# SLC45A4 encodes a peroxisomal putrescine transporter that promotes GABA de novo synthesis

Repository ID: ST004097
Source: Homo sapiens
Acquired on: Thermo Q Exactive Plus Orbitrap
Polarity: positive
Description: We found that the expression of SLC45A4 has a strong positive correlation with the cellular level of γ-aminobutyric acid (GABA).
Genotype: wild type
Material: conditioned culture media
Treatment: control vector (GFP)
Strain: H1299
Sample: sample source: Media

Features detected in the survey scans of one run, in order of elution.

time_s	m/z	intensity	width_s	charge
155	593.938	1.1e5	2	-
155	668.823	1.1e5	2	-
155	574.913	1.0e5	2	-
155	586.964	9.0e4	2	-
155	591.939	6.9e4	1	-
155	617.887	6.4e4	2	-
155	533.888	5.9e4	2	-
155	685.849	5.7e4	2	-
155	270.279	5.7e4	119	-
155	610.931	5.4e4	1	-
156	573.912	1.1e5	3	-
156	556.886	6.8e4	2	-
156	657.945	5.9e4	2	-
156	596.916	5.1e4	2	-
158	150.179	4.7e4	7	-
159	595.915	1.4e5	3	1
159	556.886	8.2e4	2	-
159	533.888	7.8e4	2	-
159	584.858	4.8e4	2	-
159	214.988	3.3e5	3	-
159	612.941	2.3e5	2	1
159	550.915	2.0e5	2	-
159	478.861	1.8e5	3	-
159	593.938	1.7e5	2	-
159	540.891	1.6e5	3	-
159	567.942	1.5e5	3	-
159	574.913	1.5e5	2	-
159	573.912	1.4e5	3	-
159	591.939	1.3e5	2	-
159	495.869	1.2e5	3	-
159	512.896	1.2e5	3	-
159	577.872	1.2e5	3	-
159	586.964	1.1e5	2	-
159	617.887	1.0e5	2	-
159	657.945	8.2e4	2	-
159	685.850	8.1e4	2	-
159	610.931	7.7e4	2	-
159	583.896	4.9e4	2	-
159	256.014	1.5e5	3	-
159	668.823	1.2e5	2	-
159	616.917	5.5e4	1	-
160	162.907	1.2e5	62	-
161	258.030	5.2e4	34	-
161	153.139	4.9e4	31	-
162	147.169	5.3e4	2	-
163	595.914	1.2e5	3	1
163	657.945	9.3e4	2	-
163	270.074	5.9e4	121	-
163	496.305	5.5e4	4	-
163	268.104	5.4e4	6	-
163	214.988	3.8e5	3	-
163	612.942	2.6e5	2	1
163	550.915	2.2e5	2	-
163	478.861	1.7e5	3	-
163	540.890	1.7e5	3	-
163	593.938	1.7e5	2	-
163	573.912	1.6e5	3	-
163	567.942	1.5e5	3	-
163	591.938	1.4e5	2	-
163	574.913	1.4e5	2	-
163	512.896	1.3e5	2	-
163	495.869	1.3e5	2	-
163	577.872	1.2e5	2	-
163	617.887	1.1e5	2	-
163	556.886	1.0e5	2	-
163	668.822	1.0e5	2	-
163	586.964	9.9e4	2	-
163	610.931	7.4e4	2	-
163	533.887	7.2e4	2	-
163	600.922	5.6e4	2	-
163	828.678	5.5e4	1	-
163	564.890	5.4e4	2	-
163	256.014	1.6e5	3	-
163	199.999	6.4e4	61	-
163	685.849	5.9e4	2	-
164	227.992	9.3e4	60	-
164	204.102	5.9e4	16	-
166	159.028	1.5e5	7	-
166	239.089	6.3e4	65	-
167	556.886	8.4e4	2	-
167	342.239	4.9e4	31	-
167	214.988	3.2e5	3	-
167	612.941	2.5e5	2	1
167	550.915	2.1e5	2	-
167	540.890	1.7e5	3	-
167	593.938	1.7e5	2	-
167	574.913	1.7e5	2	-
167	567.942	1.5e5	3	-
167	591.938	1.4e5	2	-
167	478.861	1.4e5	3	-
167	573.912	1.3e5	3	-
167	595.916	1.3e5	3	1
167	577.872	1.2e5	2	-
167	586.964	1.1e5	2	-
167	617.887	1.0e5	2	-
167	668.823	9.6e4	2	-
167	610.931	8.8e4	2	-
167	533.888	8.5e4	2	-
167	216.028	8.3e4	65	-
167	241.050	3.4e5	70	-
167	240.028	2.2e5	66	-
167	495.869	1.3e5	2	-
167	657.945	7.7e4	2	-
167	600.923	6.6e4	2	-
167	685.849	6.4e4	2	-
167	203.934	5.5e4	61	-
168	175.001	4.1e5	67	-
169	114.067	3.2e5	8	-
170	147.169	5.8e4	10	-
171	242.023	9.6e4	23	-
171	619.883	4.0e5	2	1
171	214.988	3.1e5	3	-
171	612.941	2.1e5	3	1
171	540.891	1.6e5	3	-
171	478.862	1.4e5	3	-
171	567.942	1.4e5	3	-
171	593.938	1.4e5	2	-
171	573.912	1.3e5	3	-
171	574.914	1.1e5	2	-
171	577.873	1.1e5	2	-
171	512.896	1.0e5	2	-
171	495.869	9.9e4	2	-
171	591.939	8.6e4	2	-
171	556.886	7.4e4	2	-
171	617.887	7.1e4	2	-
171	533.888	6.5e4	1	-
171	166.055	5.7e4	67	-
171	596.916	4.7e4	2	-
172	202.001	1.3e5	68	-
172	586.964	1.1e5	2	-
172	668.823	1.0e5	2	-
172	657.945	7.2e4	2	-
172	685.849	5.6e4	2	-
172	460.312	5.1e4	18	-
172	239.978	9.5e4	64	-
172	528.181	6.1e4	15	-
174	129.139	4.7e4	2	-
175	496.305	5.5e4	5	-
175	612.941	2.4e5	2	-
175	550.915	2.2e5	2	-
175	574.913	1.9e5	1	-
175	593.938	1.8e5	1	-
175	540.891	1.7e5	2	-
175	591.939	1.7e5	1	-
175	256.014	1.6e5	3	-
175	567.942	1.6e5	2	-
175	573.912	1.6e5	2	-
175	512.896	1.2e5	2	-
175	668.823	1.2e5	2	-
175	495.869	1.1e5	2	-
175	577.872	1.0e5	2	-
175	617.887	8.5e4	2	-
175	685.849	7.3e4	2	-
175	533.888	7.3e4	2	-
175	610.931	6.5e4	2	-
175	564.891	5.2e4	2	-
175	238.165	5.1e4	38	-
175	214.988	3.8e5	3	-
175	176.997	1.7e5	68	-
175	478.860	1.2e5	3	-
175	657.945	8.9e4	2	-
175	556.886	8.1e4	2	-
175	583.897	5.3e4	2	-
176	183.010	5.2e4	41	-
177	121.040	2.2e5	10	-
177	158.013	5.0e4	9	-
177	147.169	4.7e4	3	-
179	200.201	4.9e4	17	-
179	612.941	2.2e5	2	1
179	550.915	1.9e5	2	-
179	478.861	1.5e5	3	-
179	567.942	1.4e5	3	-
179	574.913	1.4e5	2	-
179	591.938	1.3e5	2	-
179	593.938	1.3e5	2	-
179	495.869	9.8e4	2	-
179	610.931	7.7e4	2	-
179	533.888	7.6e4	2	-
179	657.945	7.3e4	2	-
179	540.891	2.0e5	2	-
179	573.912	1.6e5	2	-
179	595.915	1.4e5	2	1
179	577.872	1.2e5	2	-
179	512.896	1.1e5	2	-
179	586.964	1.0e5	2	-
179	668.823	9.2e4	2	-
179	556.886	7.1e4	2	-
179	617.887	6.8e4	2	-
179	600.922	6.6e4	2	-
179	685.849	6.6e4	2	-
179	205.994	6.0e4	64	-
179	583.896	5.8e4	2	-
179	403.102	5.5e4	43	-
183	474.292	5.1e4	7	-
183	295.159	5.0e4	45	-
183	619.882	4.0e5	2	1
183	612.942	2.4e5	2	1
183	550.915	2.0e5	2	-
183	593.938	1.6e5	1	-
183	591.938	1.5e5	1	-
